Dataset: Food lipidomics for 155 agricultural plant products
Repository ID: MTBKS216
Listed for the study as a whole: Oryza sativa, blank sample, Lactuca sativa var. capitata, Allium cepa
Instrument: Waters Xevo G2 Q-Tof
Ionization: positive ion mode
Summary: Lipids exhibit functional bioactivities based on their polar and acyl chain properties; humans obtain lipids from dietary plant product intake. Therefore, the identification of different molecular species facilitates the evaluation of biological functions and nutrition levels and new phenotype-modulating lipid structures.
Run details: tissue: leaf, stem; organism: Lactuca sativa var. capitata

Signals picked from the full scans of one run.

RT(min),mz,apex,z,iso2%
2.10,301.288,2.8e2,-,-
2.11,171.148,3.5e2,-,-
2.11,602.406,2.4e2,-,-
2.11,700.461,6.4e2,-,-
2.11,320.306,4.2e2,-,-
2.12,770.465,1.0e3,-,-
2.12,228.199,1.0e3,-,-
2.12,182.987,5.2e2,-,-
2.13,179.069,3.8e2,-,-
2.13,702.478,3.7e2,-,-
2.13,300.296,2.5e2,-,-
2.14,716.541,2.4e2,-,-
2.15,618.438,1.1e3,-,-
2.15,701.469,4.1e2,-,-
2.15,495.315,4.1e2,-,-
2.16,658.410,4.5e2,-,-
2.16,335.293,4.1e2,-,-
2.16,513.333,3.9e2,-,-
2.16,624.443,3.2e2,-,-
2.16,517.303,2.8e2,-,-
2.17,184.074,6.8e2,-,-
2.17,624.429,4.9e2,-,-
2.17,589.369,4.2e2,-,-
2.17,702.465,3.0e2,-,-
2.19,703.474,2.5e2,-,-
2.22,602.435,2.4e2,-,-
2.23,461.190,4.1e2,-,-
2.23,170.136,3.6e2,-,-
2.24,299.260,4.6e2,-,-
2.24,281.271,3.9e2,-,-
2.26,361.287,5.0e2,-,-
2.26,171.145,4.0e2,-,-
2.28,393.240,8.7e2,-,-
2.28,600.411,4.3e2,-,-
2.28,374.315,3.2e2,-,-
2.28,650.459,2.9e2,-,-
2.28,265.262,2.7e2,-,-
2.31,650.434,5.1e2,-,-
2.31,281.247,3.2e2,-,-
2.33,593.270,3.6e2,-,-
2.33,810.529,2.9e2,-,-
2.33,646.451,8.3e2,-,-
2.33,300.291,6.3e2,-,-
2.33,800.514,3.0e2,-,-
2.34,568.386,5.6e2,-,-
2.34,387.312,2.6e2,-,-
2.34,987.591,2.5e2,-,-
2.34,773.485,7.1e2,-,-
2.34,149.932,6.3e2,-,-
2.34,188.962,5.2e2,-,-
2.34,147.932,4.9e2,-,-
2.34,815.521,3.7e2,-,-
2.34,619.418,3.4e2,-,-
2.34,678.432,2.8e2,-,-
2.34,651.453,2.5e2,-,-
2.35,690.513,2.8e2,-,-
2.37,755.455,3.5e2,-,-
2.38,580.397,1.0e3,-,-
2.38,385.131,9.2e2,-,-
2.38,258.117,4.7e2,-,-
2.39,524.377,3.8e2,-,-
2.39,338.346,2.8e2,-,-
2.39,387.135,6.3e2,-,-
2.39,599.406,3.5e2,-,-
2.39,743.443,2.5e2,-,-
2.39,335.159,2.5e2,-,-
2.39,296.258,2.4e2,-,-
2.39,811.529,2.4e2,-,-
2.40,170.130,5.9e2,-,-
2.40,810.554,5.0e2,-,-
2.40,237.109,4.6e2,-,-
2.40,155.107,3.0e2,-,-
2.40,714.498,2.6e2,-,-
2.40,661.429,6.6e2,1,-
2.40,599.416,4.2e2,-,-
2.40,169.126,3.2e2,-,-
2.40,660.480,2.3e2,-,-
2.41,786.462,4.2e2,-,-
2.42,618.442,2.4e2,-,-
2.42,810.534,3.8e2,-,-
2.42,197.007,2.4e2,-,-
2.43,271.267,5.8e2,-,-
2.43,199.166,3.7e2,-,-
2.43,181.118,3.6e2,-,-
2.43,300.288,3.4e2,-,-
2.43,355.335,3.3e2,-,-
2.43,413.330,3.0e2,-,-
2.44,681.486,6.7e2,-,-
2.44,171.152,4.4e2,-,-
2.44,149.024,3.9e2,-,-
2.44,619.440,3.4e2,-,-
2.44,660.406,3.5e2,-,-
2.45,336.326,1.0e3,1,-
2.45,147.928,9.9e2,-,-
2.45,190.957,6.0e2,-,-
2.45,371.096,4.2e2,-,-
2.45,682.499,2.4e2,-,-
2.45,391.287,2.4e2,-,-
2.46,790.528,1.1e3,1,-
2.47,212.199,2.4e2,-,-
2.49,1150.002,1.1e3,-,-
2.49,337.295,4.7e2,-,-
2.49,304.258,3.3e2,-,-
2.49,601.317,2.7e2,-,-
2.50,348.314,3.6e2,-,-
2.50,170.123,2.3e2,-,-
2.52,169.136,2.7e2,-,-
2.53,565.406,1.1e3,-,-
2.54,757.458,6.7e2,-,-
2.54,679.467,6.5e2,-,-
2.54,604.412,3.1e2,-,-
2.54,147.937,2.8e2,-,-
2.57,599.413,1.1e3,-,-
2.57,567.412,5.5e2,-,-
2.57,637.420,3.4e2,-,-
2.57,702.470,3.1e2,-,-
2.59,271.275,6.7e2,-,-
2.59,798.487,5.5e2,-,-
2.59,840.538,4.1e2,1,-
2.59,594.426,3.4e2,-,-
2.60,812.541,1.0e3,-,-
2.60,618.432,6.9e2,1,-
2.60,415.302,2.7e2,-,-
2.60,810.510,2.3e2,-,-
2.62,270.280,6.3e2,-,-
2.62,301.213,5.0e2,-,-
2.62,171.149,4.2e2,-,-
2.62,197.000,3.6e2,-,-
2.63,1077.232,5.5e2,-,-
2.63,391.296,3.4e2,-,-
2.63,129.101,2.6e2,-,-
2.64,283.260,4.0e2,-,-
2.65,660.469,2.4e2,-,-
2.66,599.407,7.6e2,-,-
2.67,566.383,1.1e3,-,-
2.67,391.289,5.6e2,-,-
2.68,790.515,3.2e2,-,-
2.68,988.606,2.7e2,-,-
2.68,371.101,2.4e2,-,-
2.69,491.352,1.1e3,-,-
2.69,733.461,6.2e2,1,-
2.69,221.152,5.8e2,-,-
2.69,444.391,5.4e2,-,-
2.69,270.248,5.1e2,-,-
2.69,170.130,4.7e2,-,-
2.69,181.128,3.7e2,-,-
2.70,173.134,8.2e2,-,-
2.70,565.411,4.4e2,-,-
2.70,163.147,3.8e2,-,-
2.70,181.122,3.2e2,-,-
2.70,199.170,2.4e2,-,-
2.70,431.388,2.4e2,-,-
2.71,175.148,9.2e2,-,-
2.71,987.621,7.9e2,-,-
2.71,244.192,5.4e2,-,-
2.71,1072.248,5.3e2,-,-
2.71,198.185,3.9e2,-,-
2.71,810.523,3.6e2,-,-
2.71,383.317,3.4e2,-,-
2.71,712.486,2.8e2,-,-
2.72,221.156,3.7e2,-,-
2.72,812.518,2.4e2,-,-
2.73,794.520,6.4e2,-,-
2.74,796.527,3.0e2,-,-
2.75,810.535,9.9e2,1,-
2.75,599.415,8.0e2,-,-
2.75,806.528,6.5e2,-,-
2.75,754.472,4.7e2,-,-
2.76,807.572,2.9e2,-,-
2.77,814.561,5.7e2,-,-
2.77,795.527,2.5e2,-,-
2.78,810.551,7.4e2,-,-
2.78,581.406,3.5e2,-,-
2.79,792.504,3.5e2,-,-
2.80,858.535,2.7e2,-,-
2.80,829.528,2.7e2,-,-
2.80,147.936,2.6e2,-,-
2.80,221.149,2.4e2,-,-
2.81,328.323,1.1e3,-,-
2.81,830.553,4.3e2,-,-
2.82,1072.240,3.9e2,3,-
2.83,567.402,6.3e2,-,-
2.83,690.503,2.9e2,-,-
2.84,227.165,9.2e2,-,-
2.84,445.399,6.7e2,-,-
2.84,822.541,4.2e2,-,-
2.85,193.159,9.6e2,-,-
2.85,175.148,7.7e2,-,-
2.85,287.222,6.5e2,-,-
2.85,226.181,4.2e2,-,-
2.85,1072.556,2.5e2,-,-
2.86,170.129,6.0e2,-,-
2.86,599.408,4.8e2,-,-
2.86,163.149,4.0e2,-,-
2.86,209.153,3.7e2,-,-
2.86,842.530,3.0e2,-,-
2.88,584.432,9.8e2,-,-
2.90,849.575,7.1e2,-,-
2.91,808.534,6.3e2,-,-
2.91,566.386,5.7e2,-,-
